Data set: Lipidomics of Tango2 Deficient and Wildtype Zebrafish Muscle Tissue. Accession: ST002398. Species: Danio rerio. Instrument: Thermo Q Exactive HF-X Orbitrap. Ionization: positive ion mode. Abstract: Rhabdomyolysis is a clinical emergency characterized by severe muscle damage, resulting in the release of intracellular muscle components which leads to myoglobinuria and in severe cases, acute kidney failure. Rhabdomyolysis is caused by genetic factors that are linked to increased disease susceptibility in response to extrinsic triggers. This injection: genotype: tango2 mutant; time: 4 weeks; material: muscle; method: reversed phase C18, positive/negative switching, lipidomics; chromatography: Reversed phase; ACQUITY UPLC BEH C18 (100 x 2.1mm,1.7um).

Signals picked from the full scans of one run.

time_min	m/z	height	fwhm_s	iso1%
11.55	637.5587	5.0e6	9	33
11.55	866.6629	5.0e6	13	56
11.55	667.5270	2.5e6	12	-
11.55	645.5449	1.4e6	15	-
11.55	687.7007	1.0e6	9	-
11.55	685.6853	7.6e5	20	-
11.57	636.5567	7.1e6	7	-
11.57	619.5302	6.8e6	7	51
11.57	1056.6841	5.4e6	7	77
11.57	796.5853	4.4e6	7	-
11.57	335.2582	4.0e6	7	-
11.57	631.5692	3.3e6	19	54
11.57	1387.0717	3.0e6	172	111
11.57	625.5391	2.7e6	5	-
11.57	758.2218	2.6e6	7	77
11.57	637.6247	1.7e6	7	-
11.57	919.8809	1.6e6	5	-
11.57	715.6962	1.4e6	15	-
11.57	706.5334	1.2e6	12	-
11.57	684.5784	1.1e6	22	-
11.57	699.7024	1.0e6	7	-
11.57	773.7375	1.0e6	14	-
11.57	712.6100	9.4e5	44	-
11.57	1134.4813	8.1e5	13	-
11.60	890.6644	7.9e6	8	63
11.60	345.3272	7.6e6	5	-
11.60	588.5553	7.0e6	16	44
11.60	593.5642	5.9e6	8	-
11.60	604.5786	4.2e6	5	-
11.60	772.5863	3.8e6	12	54
11.60	579.5353	3.5e6	7	46
11.60	939.8496	3.5e6	8	72
11.60	839.5646	3.0e6	53	-
11.60	1181.1138	2.4e6	5	-
11.60	682.6554	2.3e6	145	-
11.60	661.6094	2.2e6	7	-
11.60	577.4811	1.9e6	17	-
11.60	538.4922	1.8e6	35	-
11.60	327.2896	1.6e6	8	-
11.60	454.3300	1.5e6	89	-
11.60	965.9228	1.3e6	55	-
11.60	455.3363	1.1e6	65	-
11.60	503.3147	1.1e6	74	-
11.60	843.6758	8.4e5	8	-
11.60	332.3315	8.3e5	48	-
11.60	1522.6166	7.5e5	15	-
11.60	750.5601	6.5e5	11	-
11.60	1579.4288	6.0e5	16	-
11.62	768.5521	7.1e6	7	39
11.62	719.5442	7.0e6	9	-
11.62	720.5513	6.0e6	7	31
11.62	780.5881	6.0e6	12	50
11.62	714.5886	4.7e6	8	42
11.62	769.5881	4.5e6	5	52
11.62	629.5133	3.1e6	8	33
11.62	848.6539	3.0e6	7	-
11.62	752.5789	2.8e6	5	-
11.62	563.5043	2.6e6	19	46
11.62	441.3214	2.6e6	9	-
11.62	589.5198	2.6e6	12	38
11.62	764.6424	2.4e6	11	-
11.62	603.4980	2.4e6	15	52
11.62	742.6209	2.1e6	11	-
11.62	369.4290	2.0e6	405	-
11.62	966.8685	1.5e6	103	-
11.62	640.5851	1.5e6	15	-
11.62	892.7472	1.4e6	7	81
11.62	703.5733	1.2e6	5	-
11.62	666.6602	1.1e6	47	-
11.62	764.5739	9.3e5	19	-
11.62	596.5988	8.4e5	8	-
11.64	800.6741	3.9e6	14	31
11.64	735.5175	1.4e6	8	-
11.66	675.5548	7.1e6	7	48
11.66	707.5027	6.3e6	7	53
11.66	790.6601	1.7e6	8	59
11.66	311.2372	1.3e6	5	-
11.68	830.6518	1.2e6	7	-
11.71	548.5048	2.4e6	14	34
11.71	804.5919	2.3e6	5	46
11.71	787.6722	1.1e6	7	-
11.71	475.4152	9.1e5	12	-
11.71	647.4244	5.8e5	11	-
11.73	571.5762	8.5e6	8	36
11.73	309.3268	8.5e6	8	18
11.73	281.2956	7.8e6	8	-
11.73	831.6968	4.7e6	7	50
11.73	666.6885	2.4e6	8	52
11.73	327.3374	2.2e6	8	-
11.73	716.5601	2.0e6	10	63
11.73	299.3061	1.4e6	8	-
11.73	652.6728	1.3e6	8	53
11.73	623.6208	1.2e6	8	-
11.73	683.6630	8.7e5	8	-
11.73	218.8622	7.6e5	15	-
11.73	795.6139	6.0e5	6	-
11.73	304.3003	4.6e5	22	-
11.75	799.6700	6.9e6	14	-
11.75	772.6231	3.9e6	7	-
11.75	756.6359	3.9e6	8	51
11.75	483.3689	3.0e6	17	35
11.75	824.6165	1.7e6	10	-
11.75	745.6200	1.3e6	7	-
11.75	491.3740	1.1e6	16	-
11.75	777.5658	1.1e6	14	-
11.75	721.5982	1.0e6	20	-
11.75	746.6103	9.3e5	10	-
11.75	685.4369	7.4e5	74	-
11.75	1005.8589	6.6e5	25	-
11.75	786.7442	5.6e5	19	-
11.75	203.0982	5.2e5	24	-
11.78	994.7279	9.1e6	7	63
11.78	761.6522	3.5e6	7	43
11.78	813.6884	2.1e6	7	55
11.78	1006.7282	1.6e6	6	73
11.78	646.5995	1.2e6	6	-
11.78	848.7222	8.6e5	6	-
11.78	620.5983	7.0e5	10	-
11.78	700.6070	5.8e5	13	-
11.78	273.1214	5.6e5	26	-
11.80	805.6816	3.5e6	7	49
11.80	1021.3405	2.1e6	6	82
11.80	1020.3387	1.9e6	6	-
11.80	854.6648	1.7e6	8	52
11.80	469.3531	1.3e6	29	-
11.80	699.7023	1.0e6	18	-
11.80	612.5936	9.3e5	6	-
11.80	729.6084	6.6e5	14	-
11.82	689.5721	3.5e6	7	43
11.82	663.5558	2.9e6	6	-
11.82	822.6022	2.7e6	7	45
11.82	944.7111	1.7e6	7	74
11.82	810.6837	1.2e6	10	-
11.82	808.6325	1.1e6	8	-
11.82	717.7126	1.0e6	11	-
11.82	682.5957	9.5e5	26	-
11.82	688.7082	8.2e5	8	-
11.82	792.6644	6.8e5	11	-
11.85	828.6500	6.2e6	8	49
11.85	748.6232	4.4e6	7	45
11.85	657.5849	2.4e6	7	46
11.85	820.5861	1.5e6	8	-
11.85	407.3164	1.4e6	6	-
11.85	768.6374	1.4e6	7	-
11.85	425.3266	1.1e6	47	-
11.85	779.6641	1.0e6	7	-
11.85	796.6239	7.5e5	13	-
11.85	826.6859	7.1e5	15	-
11.85	704.6387	6.8e5	11	-
11.85	227.1391	5.3e5	19	-
11.87	656.6201	5.7e6	7	42
11.87	698.2565	3.0e6	7	-
11.87	638.6094	2.9e6	7	54
11.87	699.2573	2.2e6	7	-
11.87	818.6738	2.2e6	6	57
11.87	700.2556	1.7e6	6	-
11.87	698.5946	1.5e6	19	-
11.87	562.5571	1.4e6	8	-
11.87	225.0433	9.6e5	21	-
11.87	703.5468	7.7e5	14	-
11.87	299.0623	7.3e5	24	-
11.87	996.3118	7.1e5	6	-
11.87	477.1371	4.6e5	6	-
11.89	627.5331	2.7e6	7	-
11.89	693.5428	1.3e6	6	-
11.89	800.6616	7.6e5	8	-
11.92	651.5577	8.0e6	6	47
11.92	683.5023	5.1e6	7	47
11.92	970.7276	3.4e6	7	62
11.92	361.2743	3.0e6	7	-
11.92	647.6721	2.4e6	8	48
11.92	619.5663	1.6e6	11	-
11.92	794.6886	1.3e6	6	-
11.92	919.8839	1.1e6	10	73
11.92	801.6177	6.4e5	7	-
11.92	327.2536	5.3e5	17	-
11.94	313.2741	9.1e6	8	23
11.94	591.4971	7.1e6	10	38
11.94	601.5402	6.4e6	8	39
11.94	612.5574	4.6e6	7	47
11.94	939.8499	3.5e6	10	60
11.94	575.5239	3.1e6	11	36
11.94	878.6649	2.0e6	8	62
11.94	633.4855	1.7e6	7	-
11.94	845.7138	1.3e6	8	-
11.94	586.5420	1.2e6	6	-
11.94	699.6640	1.1e6	6	-
11.94	762.6829	1.0e6	6	-
11.94	607.4707	8.3e5	6	-
11.94	621.5469	7.5e5	8	-
11.94	750.5616	4.7e5	6	-
11.94	542.8867	4.7e5	8	-
11.96	628.5539	5.4e6	12	-
11.96	627.5570	3.0e6	12	-
11.96	613.4623	3.0e6	6	-
11.96	411.3475	2.1e6	11	-
11.96	439.3789	1.6e6	13	-
11.96	387.2899	1.6e6	7	-
11.96	704.5580	1.2e6	6	-
11.96	884.6750	6.3e5	7	-
